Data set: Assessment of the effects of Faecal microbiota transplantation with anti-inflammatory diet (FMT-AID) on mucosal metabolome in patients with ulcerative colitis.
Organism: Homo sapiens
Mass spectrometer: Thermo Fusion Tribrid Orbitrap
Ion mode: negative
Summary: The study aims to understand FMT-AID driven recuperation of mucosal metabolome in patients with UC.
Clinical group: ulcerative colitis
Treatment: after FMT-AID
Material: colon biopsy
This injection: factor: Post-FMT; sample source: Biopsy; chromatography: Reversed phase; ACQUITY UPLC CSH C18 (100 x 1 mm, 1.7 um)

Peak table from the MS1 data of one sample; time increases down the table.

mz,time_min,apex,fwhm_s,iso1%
284.162,5.79,3.3e4,14,-
107.016,5.79,3.1e4,12,-
226.918,5.79,2.6e4,103,-
586.284,5.79,1.8e4,7,-
353.896,5.79,1.8e4,98,-
104.954,5.79,1.4e4,144,-
607.078,5.79,1.4e4,223,-
487.253,5.79,1.2e4,7,-
417.199,5.79,1.2e4,12,-
267.045,5.79,1.2e4,12,-
174.002,5.79,1.2e4,39,-
356.183,5.79,1.1e4,21,-
169.087,5.79,9.9e3,43,-
146.966,5.82,1.0e5,84,-
180.973,5.82,1.0e5,163,-
310.931,5.82,6.2e4,60,-
304.914,5.82,4.0e4,100,-
293.151,5.82,2.8e4,11,-
272.967,5.82,1.4e4,93,-
142.996,5.82,1.2e4,28,-
155.035,5.82,1.1e4,195,-
380.147,5.84,4.9e4,11,-
129.976,5.84,4.8e4,59,-
378.919,5.84,3.0e4,53,-
316.948,5.84,2.6e4,57,-
145.923,5.84,2.0e4,139,-
275.880,5.84,1.6e4,57,-
218.982,5.84,1.5e4,162,-
445.194,5.84,1.2e4,12,-
160.040,5.84,1.2e4,9,-
289.886,5.84,1.2e4,55,-
469.591,5.84,1.2e4,52,-
151.023,5.84,1.1e4,96,-
384.936,5.84,1.0e4,48,-
207.051,5.87,5.8e4,76,-
465.583,5.87,4.6e4,71,-
635.413,5.87,3.0e4,9,-
256.955,5.87,2.3e4,98,-
225.062,5.87,2.2e4,11,-
624.264,5.87,1.9e4,9,-
515.284,5.90,9.8e4,9,23
132.923,5.90,8.8e4,186,-
681.286,5.90,6.1e4,9,35
335.891,5.90,4.2e4,59,-
403.220,5.90,3.6e4,9,-
357.215,5.90,3.4e4,9,-
373.173,5.90,2.3e4,9,-
344.183,5.90,2.0e4,7,-
484.203,5.90,1.9e4,7,-
372.902,5.90,1.9e4,60,-
534.294,5.90,1.6e4,7,-
174.951,5.90,1.5e4,169,-
440.889,5.90,1.4e4,53,-
258.916,5.90,1.1e4,55,-
328.188,5.90,1.0e4,7,-
225.077,5.93,1.1e5,7,-
656.363,5.93,5.0e4,11,28
383.128,5.93,4.7e4,9,-
230.956,5.93,4.3e4,103,-
91.013,5.93,4.1e4,23,-
241.108,5.93,3.3e4,9,-
222.077,5.93,2.8e4,14,-
478.145,5.93,1.7e4,7,-
220.062,5.93,1.7e4,14,-
365.884,5.93,1.4e4,114,-
148.919,5.93,1.2e4,117,-
399.273,5.93,1.1e4,7,-
324.023,5.96,5.8e4,5,-
182.046,5.96,4.8e4,11,-
263.140,5.96,3.0e4,11,-
342.167,5.96,2.7e4,12,-
93.034,5.96,2.4e4,9,-
470.262,5.96,1.8e4,7,-
139.040,5.96,1.5e4,165,-
219.952,5.96,1.2e4,103,-
254.071,5.96,1.1e4,34,-
402.178,5.99,1.4e5,11,21
183.030,5.99,9.7e4,27,-
138.056,5.99,9.6e4,9,-
281.112,5.99,4.9e4,7,-
653.837,5.99,3.4e4,9,61
470.166,5.99,2.0e4,7,-
332.999,5.99,1.6e4,28,-
183.066,5.99,1.5e4,50,-
458.078,5.99,1.2e4,67,-
413.204,5.99,1.2e4,23,-
175.098,5.99,9.8e3,14,-
167.071,6.02,3.1e4,9,-
614.352,6.02,2.9e4,11,-
196.025,6.02,2.4e4,59,-
114.990,6.02,1.2e4,91,-
153.056,6.02,9.7e3,50,-
125.024,6.05,8.8e4,51,-
90.994,6.05,4.2e4,11,-
164.927,6.05,3.7e4,108,-
152.011,6.05,2.3e4,36,-
215.083,6.05,2.0e4,7,-
243.124,6.05,1.6e4,9,-
355.199,6.05,1.2e4,9,-
202.108,6.05,1.2e4,11,-
516.231,6.05,1.1e4,7,-
180.035,6.05,9.8e3,37,-
139.004,6.05,9.8e3,109,-
136.040,6.08,5.5e4,55,-
356.183,6.08,4.0e4,11,-
253.072,6.08,2.8e4,7,-
371.194,6.08,1.6e4,11,-
254.176,6.08,1.6e4,11,-
280.938,6.08,1.3e4,114,-
325.862,6.08,1.1e4,55,-
232.915,6.08,1.0e4,53,-
210.047,6.08,9.7e3,11,-
153.019,6.11,7.3e4,32,-
605.316,6.11,6.8e4,9,20
248.961,6.11,6.4e4,91,-
189.077,6.11,3.8e4,9,-
573.232,6.11,3.5e4,7,-
394.162,6.11,2.5e4,9,-
246.887,6.11,1.9e4,103,-
473.724,6.11,1.5e4,7,-
199.007,6.11,1.3e4,94,-
421.173,6.11,1.3e4,7,-
229.055,6.11,1.2e4,57,-
316.532,6.11,1.1e4,21,-
668.320,6.11,1.1e4,7,-
324.529,6.11,1.0e4,87,-
529.263,6.11,1.0e4,7,-
293.151,6.14,7.5e4,11,19
220.065,6.14,5.6e4,11,-
325.007,6.14,4.0e4,7,-
90.994,6.14,2.9e4,14,-
251.976,6.14,2.7e4,46,-
513.305,6.14,2.6e4,7,-
108.022,6.14,2.2e4,48,-
347.092,6.14,1.8e4,11,-
246.968,6.14,1.7e4,93,-
361.138,6.14,1.1e4,7,-
322.887,6.14,1.1e4,48,-
171.103,6.14,1.0e4,20,-
211.098,6.14,9.7e3,11,-
221.947,6.17,1.5e5,259,-
371.267,6.17,2.8e4,12,-
174.056,6.17,1.7e4,7,-
182.034,6.17,1.2e4,42,-
228.051,6.20,1.1e5,65,-
315.099,6.20,8.6e4,9,-
518.283,6.20,7.0e4,11,29
226.036,6.20,4.9e4,55,-
196.062,6.20,4.3e4,37,-
91.013,6.20,3.8e4,25,-
364.152,6.20,3.5e4,9,-
317.042,6.20,2.7e4,82,-
387.225,6.20,2.0e4,12,-
243.171,6.20,2.0e4,11,-
234.986,6.20,1.9e4,43,-
324.013,6.20,1.0e4,76,-
168.030,6.23,7.2e4,60,-
164.035,6.23,6.0e4,41,-
151.004,6.23,5.7e4,58,-
411.127,6.23,5.2e4,9,-
265.008,6.23,4.5e4,27,-
256.083,6.23,4.4e4,46,-
124.040,6.23,4.3e4,72,-
346.116,6.23,4.3e4,7,-
146.961,6.23,3.9e4,126,-
273.037,6.23,3.9e4,32,-
287.052,6.23,3.6e4,55,-
446.072,6.23,3.4e4,84,-
109.029,6.23,3.2e4,58,-
500.309,6.23,2.0e4,9,-
186.980,6.23,1.7e4,51,-
278.028,6.23,1.7e4,28,-
327.977,6.23,1.4e4,30,-
399.273,6.23,1.2e4,11,-
181.014,6.23,1.2e4,58,-
325.029,6.23,1.1e4,16,-
240.051,6.26,1.4e5,48,12
178.051,6.26,6.8e4,18,-
208.025,6.26,4.6e4,46,-
260.018,6.26,3.0e4,42,-
222.041,6.26,2.9e4,55,-
244.083,6.26,2.7e4,44,-
450.080,6.26,2.6e4,113,-
153.030,6.26,2.4e4,9,-
310.054,6.26,2.1e4,35,-
201.077,6.26,1.8e4,27,-
198.077,6.26,1.6e4,86,-
218.991,6.26,1.4e4,39,-
324.953,6.26,1.3e4,35,-
246.018,6.26,1.2e4,56,-
233.103,6.29,8.6e4,9,-
254.067,6.29,4.5e4,49,20
308.039,6.29,1.4e4,44,-
413.241,6.29,1.2e4,7,-
309.988,6.29,1.1e4,42,-
210.047,6.29,1.1e4,16,-
180.067,6.32,1.1e5,54,-
248.018,6.32,4.7e4,32,-
236.093,6.32,4.7e4,7,-
252.088,6.32,4.0e4,9,-
152.978,6.32,2.8e4,289,-
206.973,6.32,2.8e4,169,-
203.093,6.32,2.8e4,9,-
314.209,6.32,2.3e4,11,-
263.140,6.32,2.3e4,9,-
406.136,6.32,1.6e4,106,-
309.034,6.32,1.6e4,14,-
177.957,6.32,1.5e4,99,-
284.162,6.32,1.4e4,12,-
228.960,6.32,1.1e4,55,-
237.077,6.35,1.1e5,9,-
292.044,6.35,6.0e4,35,11
286.177,6.35,4.2e4,14,-
295.076,6.35,2.3e4,7,-
381.215,6.35,1.4e4,11,-
169.992,6.35,1.2e4,14,-
440.133,6.35,1.1e4,7,-
854.391,6.38,3.2e4,7,-
263.104,6.38,2.3e4,12,-
175.061,6.38,1.8e4,12,-
273.146,6.38,1.6e4,12,-
688.870,6.38,1.2e4,11,-
504.178,6.41,1.2e5,11,27
283.076,6.41,1.6e4,7,-
663.336,6.41,1.5e4,11,-
216.028,6.41,1.1e4,37,-
126.020,6.41,1.0e4,70,-
372.094,6.41,1.0e4,11,-
194.076,6.44,1.4e5,19,-
91.013,6.44,4.3e4,21,-
442.267,6.44,3.9e4,9,27
341.992,6.44,2.9e4,30,-
194.070,6.44,2.7e4,11,-
384.034,6.44,2.7e4,45,-
699.232,6.44,1.7e4,7,-
314.005,6.44,1.5e4,38,-
356.008,6.44,1.1e4,42,-
251.068,6.47,1.6e5,11,11
225.060,6.47,1.3e5,49,10
194.038,6.47,6.4e4,12,-
397.066,6.47,4.6e4,31,22
224.020,6.47,4.0e4,60,-
446.121,6.47,3.2e4,11,-
263.068,6.47,3.1e4,42,-
213.999,6.47,2.6e4,28,-
260.057,6.47,2.5e4,7,-
601.296,6.47,2.5e4,7,-
441.092,6.47,2.4e4,40,-
343.199,6.47,2.4e4,28,-
437.121,6.47,2.2e4,37,-
391.079,6.47,1.5e4,49,-
427.076,6.47,1.5e4,28,-
588.243,6.50,2.8e4,9,-
194.034,6.50,2.4e4,33,-
279.956,6.50,1.7e4,37,-
457.087,6.50,1.1e4,21,-
143.035,6.52,3.9e4,26,-
181.050,6.52,2.5e4,23,-
280.083,6.52,1.9e4,17,-
423.105,6.52,1.6e4,35,-
243.172,6.55,5.6e4,12,-
330.204,6.55,4.3e4,10,-
194.766,6.55,3.9e4,14,-
194.059,6.55,3.4e4,14,-
316.188,6.55,3.1e4,16,-
207.066,6.55,2.7e4,12,-
896.475,6.55,2.0e4,9,-
358.199,6.55,1.9e4,25,-
861.485,6.55,1.6e4,7,-
468.926,6.55,1.3e4,45,-
308.078,6.55,1.0e4,17,-
160.935,6.58,1.3e5,69,-
194.014,6.58,1.2e5,14,-
194.027,6.58,3.5e4,35,-
758.870,6.58,1.5e4,9,-
134.025,6.58,1.3e4,65,-
107.050,6.61,2.4e4,7,-
277.998,6.61,1.9e4,44,-
151.027,6.61,1.5e4,47,-
259.155,6.61,1.4e4,7,-
312.157,6.61,1.4e4,7,-
241.065,6.61,1.1e4,12,-
137.061,6.64,7.8e4,7,-
388.951,6.64,5.7e4,45,-
193.328,6.64,5.5e4,30,-
194.071,6.64,4.5e4,28,-
347.092,6.64,2.8e4,12,-
435.105,6.64,2.0e4,38,-
383.089,6.64,1.3e4,35,-
916.094,6.64,1.1e4,53,-
150.060,6.64,1.1e4,21,-
454.199,6.64,1.0e4,7,-
324.529,6.64,1.0e4,19,-
232.561,6.64,9.8e3,12,-
194.072,6.67,6.8e4,31,-
300.193,6.67,4.6e4,14,-
194.025,6.67,4.3e4,30,-
194.064,6.67,4.1e4,16,-
486.257,6.67,3.2e4,12,-
310.974,6.67,2.2e4,44,-
210.077,6.67,1.4e4,7,-
318.911,6.67,1.3e4,26,-
609.027,6.67,1.1e4,35,-
195.043,6.70,1.3e5,44,-
107.038,6.70,8.0e4,44,-
313.995,6.70,5.1e4,42,-
419.110,6.70,4.1e4,42,26
375.084,6.70,3.5e4,30,26
193.749,6.70,2.9e4,31,-
193.331,6.70,2.4e4,16,-
336.973,6.70,2.4e4,44,-
550.252,6.70,2.2e4,17,-
472.241,6.70,1.4e4,14,-
257.042,6.70,1.3e4,45,-
547.056,6.70,1.3e4,38,-
171.103,6.70,1.1e4,16,-
392.995,6.70,9.8e3,42,-
188.093,6.73,1.1e5,9,-
193.038,6.73,5.7e4,44,-
194.768,6.73,5.5e4,24,-
204.070,6.73,4.3e4,9,-
346.057,6.73,3.2e4,42,-
612.289,6.73,3.2e4,12,-
345.986,6.73,2.0e4,47,-
136.892,6.73,1.4e4,161,-
319.992,6.73,1.4e4,31,-
413.058,6.73,1.4e4,16,-
415.220,6.73,1.3e4,14,-
329.082,6.73,1.3e4,9,-
444.247,6.73,1.2e4,9,-
263.037,6.76,1.3e5,49,-
324.989,6.76,5.4e4,45,-
134.895,6.76,4.2e4,150,-
406.956,6.76,4.0e4,49,-
194.035,6.76,3.7e4,28,-
291.977,6.76,3.6e4,42,-
292.023,6.76,3.6e4,42,-
284.016,6.76,3.2e4,47,-
541.039,6.76,3.0e4,38,-
376.152,6.76,2.8e4,9,-
509.998,6.76,2.6e4,26,-
332.125,6.76,2.4e4,7,-
456.247,6.76,2.0e4,7,-
433.064,6.76,1.2e4,35,-
342.167,6.76,1.1e4,10,-
358.082,6.76,1.0e4,9,-
442.011,6.79,1.3e5,38,19
479.069,6.79,6.8e4,40,27
473.052,6.79,6.1e4,38,23
194.055,6.79,5.1e4,31,-
194.060,6.79,3.5e4,38,-
107.016,6.79,2.9e4,35,-
233.103,6.79,1.6e4,17,-
282.020,6.79,1.5e4,47,-
362.176,6.79,1.5e4,9,-
622.100,6.79,1.5e4,17,-
459.979,6.79,1.5e4,84,-
108.045,6.79,1.4e4,65,-
261.088,6.79,1.0e4,10,-
313.975,6.79,9.7e3,42,-
276.969,6.82,8.3e4,49,-
348.036,6.82,4.9e4,60,-
194.056,6.82,3.2e4,37,-
194.022,6.82,2.8e4,54,-
326.209,6.82,2.8e4,10,-
628.117,6.82,2.5e4,26,-
438.567,6.82,2.4e4,104,-
209.085,6.82,1.9e4,9,-
455.251,6.82,1.8e4,9,-
380.183,6.82,1.4e4,7,-
258.017,6.82,1.4e4,47,-
310.015,6.82,1.2e4,38,-
474.944,6.82,1.1e4,24,-
363.959,6.82,1.1e4,44,-
193.933,6.82,1.1e4,24,-
311.982,6.82,1.1e4,37,-
330.021,6.84,1.4e5,53,12
194.013,6.84,9.0e4,19,-
531.279,6.84,8.4e4,9,18
252.005,6.84,7.6e4,51,-
294.971,6.84,6.3e4,40,-
173.538,6.84,5.2e4,28,-
194.065,6.84,4.7e4,17,-
295.971,6.84,4.1e4,44,-
333.964,6.84,3.9e4,47,-
398.008,6.84,2.8e4,61,-
743.407,6.84,2.7e4,7,-
194.343,6.84,2.7e4,33,-
254.002,6.84,2.6e4,45,-
442.231,6.84,2.1e4,9,-
328.940,6.84,2.1e4,42,-
195.079,6.84,1.9e4,31,-
413.204,6.84,1.6e4,9,-
297.967,6.84,1.4e4,49,-
594.815,6.84,1.2e4,7,-
434.131,6.87,8.7e4,60,23
391.992,6.87,6.0e4,56,-
292.014,6.87,4.9e4,40,-
385.246,6.87,4.5e4,10,-
194.020,6.87,3.8e4,33,-
